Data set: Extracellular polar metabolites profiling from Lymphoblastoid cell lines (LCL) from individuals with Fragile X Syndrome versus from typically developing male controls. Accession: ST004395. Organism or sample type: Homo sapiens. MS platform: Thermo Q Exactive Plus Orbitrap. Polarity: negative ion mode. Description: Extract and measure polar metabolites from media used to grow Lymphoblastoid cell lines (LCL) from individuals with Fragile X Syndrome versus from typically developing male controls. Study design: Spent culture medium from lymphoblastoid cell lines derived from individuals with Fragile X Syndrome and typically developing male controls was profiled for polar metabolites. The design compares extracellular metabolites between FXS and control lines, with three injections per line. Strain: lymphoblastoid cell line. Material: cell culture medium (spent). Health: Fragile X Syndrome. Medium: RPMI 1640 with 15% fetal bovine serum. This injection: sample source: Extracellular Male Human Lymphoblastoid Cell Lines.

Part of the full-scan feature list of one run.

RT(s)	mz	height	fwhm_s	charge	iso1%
342	257.078	3.1e6	13	-	-
342	100.932	5.7e5	11	-	-
344	150.016	1.1e6	21	-	-
345	128.029	3.2e6	10	-	-
345	128.019	7.0e5	6	-	-
346	107.035	5.6e6	4	1	5
346	98.023	1.4e6	17	-	-
346	82.028	1.3e6	21	-	-
346	128.049	8.2e5	7	-	-
348	130.086	3.8e7	13	1	7
348	109.039	2.0e6	31	-	-
348	118.040	1.4e6	11	-	-
348	134.035	1.3e6	38	-	-
348	76.969	1.2e6	16	-	-
348	128.042	7.6e5	14	-	-
348	128.023	4.7e5	6	-	-
349	94.979	4.0e6	11	-	-
351	144.029	1.4e6	6	-	-
352	213.012	7.0e5	13	-	-
353	89.023	5.3e7	7	-	-
355	148.043	2.6e6	13	-	-
356	203.082	2.4e6	16	1	12
356	90.026	2.0e6	23	-	-
356	126.019	1.1e6	14	-	-
358	134.893	4.7e5	53	-	-
359	124.990	2.0e6	13	1	3
361	107.035	5.5e6	29	-	-
361	130.040	1.1e6	14	1	6
361	121.051	8.5e5	6	-	-
361	146.045	8.3e5	16	-	-
361	147.067	7.0e5	23	-	-
361	162.066	5.3e5	29	-	-
361	144.056	4.9e5	29	-	-
361	149.046	4.8e5	18	-	-
362	89.023	5.1e7	9	-	-
362	83.024	1.6e6	14	1	4
362	117.927	6.0e5	16	-	-
363	189.040	5.9e6	16	1	7
368	220.975	9.2e5	14	-	-
368	120.055	7.1e5	7	-	-
368	117.927	5.8e5	6	-	-
369	89.023	3.5e7	10	-	-
369	121.049	1.2e6	13	-	-
378	109.039	1.4e6	4	-	-
379	243.062	1.4e6	16	1	11
379	90.026	1.2e6	33	-	-
382	152.028	5.3e5	17	-	-
384	89.023	3.4e7	10	-	-
385	151.025	9.3e6	17	-	-
385	250.951	1.3e6	16	-	-
385	121.051	5.5e5	13	-	-
386	150.017	6.4e5	20	1	11
386	93.033	6.2e5	6	-	-
389	80.964	5.4e5	65	-	-
391	109.039	1.4e6	12	-	-
391	134.035	6.5e5	23	-	-
392	98.023	4.8e5	14	-	-
394	83.024	1.2e6	6	-	-
394	93.033	6.7e5	6	1	8
394	82.028	5.4e5	25	-	-
395	116.070	8.2e6	16	1	5
397	194.905	2.7e6	68	-	-
397	195.905	4.7e5	66	-	-
398	89.023	2.4e7	4	-	-
399	93.033	6.2e5	9	-	-
401	161.046	4.6e5	11	-	-
402	82.028	5.3e5	9	-	-
405	89.023	2.3e7	9	-	-
405	98.023	4.8e5	24	-	-
407	106.040	7.9e6	21	-	-
407	83.024	1.2e6	13	-	-
407	121.051	8.2e5	24	-	-
407	120.056	7.7e5	53	1	9
407	82.028	5.1e5	7	-	-
408	89.023	2.2e7	9	-	-
409	179.055	1.2e6	14	1	8
409	105.018	7.1e5	17	-	-
409	100.932	4.7e5	22	-	-
411	114.055	1.9e7	14	1	5
412	94.979	4.1e6	36	-	-
412	149.045	4.8e5	16	-	-
412	88.039	4.7e5	19	-	-
414	180.066	7.0e6	16	1	10
414	151.060	2.0e6	13	1	5
414	76.969	1.1e6	88	-	-
414	146.965	7.1e5	26	-	-
414	383.123	6.2e5	10	1	20
414	250.986	5.6e5	14	-	-
414	168.077	5.0e5	16	-	-
415	135.029	3.1e6	6	-	-
415	93.033	6.9e5	13	-	-
419	93.033	5.8e5	6	-	-
424	117.927	6.3e5	10	-	-
425	89.023	2.2e7	10	-	-
425	116.927	5.8e6	79	-	-
425	242.052	6.5e5	9	-	-
427	83.024	1.4e6	14	-	-
427	90.008	8.5e5	52	-	-
427	93.033	6.1e5	9	-	-
427	75.007	4.8e5	10	-	-
428	135.029	1.7e7	16	1	4
428	80.915	3.3e6	6	-	-
428	323.079	2.0e6	16	1	11
429	89.023	2.0e7	4	-	-
429	101.023	7.0e5	9	-	-
430	278.981	9.3e5	17	-	-
431	258.982	3.0e6	16	1	7
432	78.917	3.7e6	11	-	-
432	180.841	1.3e6	10	-	-
432	178.843	1.2e6	10	-	-
432	71.012	8.6e5	10	-	-
434	89.023	1.8e7	4	-	-
434	106.040	1.0e7	11	-	-
434	109.039	2.1e6	6	-	-
434	132.899	1.6e6	9	-	-
434	83.024	1.6e6	9	-	-
434	148.051	1.1e6	20	1	7
434	121.051	1.0e6	14	-	-
434	92.024	9.4e5	14	-	-
434	136.050	9.2e5	9	-	-
434	133.051	9.2e5	22	-	-
434	118.040	9.2e5	23	1	6
434	122.035	9.0e5	14	-	-
434	120.056	8.8e5	14	-	-
434	134.035	8.7e5	22	-	-
434	130.040	7.9e5	14	-	-
434	82.028	6.7e5	26	-	-
434	105.045	6.4e5	6	-	-
434	93.008	5.8e5	13	-	-
434	150.066	5.8e5	22	-	-
434	172.062	5.5e5	14	-	-
434	107.024	5.4e5	14	-	-
434	81.044	4.7e5	43	-	-
437	161.045	5.8e6	14	1	8
437	113.023	2.4e6	16	-	-
437	101.023	1.2e6	7	-	-
437	96.968	9.1e5	6	-	-
437	125.023	6.4e5	17	-	-
438	80.915	4.1e6	9	-	-
438	143.034	8.6e5	16	1	8
438	85.028	5.7e5	19	-	-
438	138.889	4.6e5	34	-	-
438	335.050	7.0e5	10	1	16
440	134.894	4.7e7	36	-	-
440	215.032	3.5e7	14	1	6
440	136.891	1.6e7	34	-	-
440	135.894	5.2e6	32	-	-
440	179.055	3.3e6	14	1	6
440	132.899	2.6e6	7	-	-
440	137.891	1.8e6	21	1	6
440	173.092	6.7e5	14	-	-
441	96.968	2.1e6	4	-	-
441	107.035	1.5e6	6	-	-
441	87.007	1.0e6	20	-	-
441	165.004	7.2e5	20	-	-
442	167.020	2.7e7	11	1	6
442	89.023	2.6e7	17	-	-
442	367.105	3.3e6	23	1	14
442	166.012	1.0e6	9	1	17
442	366.109	8.3e5	23	-	-
442	209.787	7.3e5	11	-	-
443	342.912	6.0e5	9	-	-
444	132.899	1.9e6	10	-	-
444	208.789	8.8e5	10	-	-
444	206.791	6.6e5	10	-	-
444	210.785	5.8e5	10	-	-
444	94.924	5.6e5	9	-	-
444	207.789	4.8e5	11	-	-
444	283.030	1.4e6	10	1	7
445	80.915	2.9e6	9	-	-
445	165.039	2.3e6	13	1	5
445	319.007	5.5e5	8	1	11
447	128.891	1.3e6	6	-	-
447	76.969	8.1e5	7	-	-
447	369.121	8.1e5	9	1	12
447	208.934	4.8e5	20	-	-
448	162.841	7.1e6	9	-	-
448	107.035	2.0e6	7	-	-
448	114.030	8.0e5	7	-	-
448	132.885	7.6e5	7	-	-
450	131.035	9.5e5	13	-	-
450	177.859	4.9e5	19	-	-
451	157.036	6.8e6	14	1	5
451	286.912	6.1e5	16	-	-
451	138.874	5.8e5	16	-	-
451	136.876	5.2e5	17	-	-
452	174.860	4.8e5	19	-	-
452	193.013	4.6e5	14	-	-
454	89.023	3.3e7	9	1	3
454	96.968	4.2e6	16	-	-
454	131.035	1.3e6	14	-	-
454	99.924	1.0e6	17	-	-
454	182.074	6.1e5	19	1	23
455	98.966	1.5e6	13	-	-
455	180.859	8.0e5	19	-	-
455	132.867	6.5e5	22	-	-
455	207.068	6.3e5	13	1	9
455	112.998	5.9e5	14	-	-
455	178.858	5.2e5	19	-	-
456	371.137	7.6e5	13	1	15
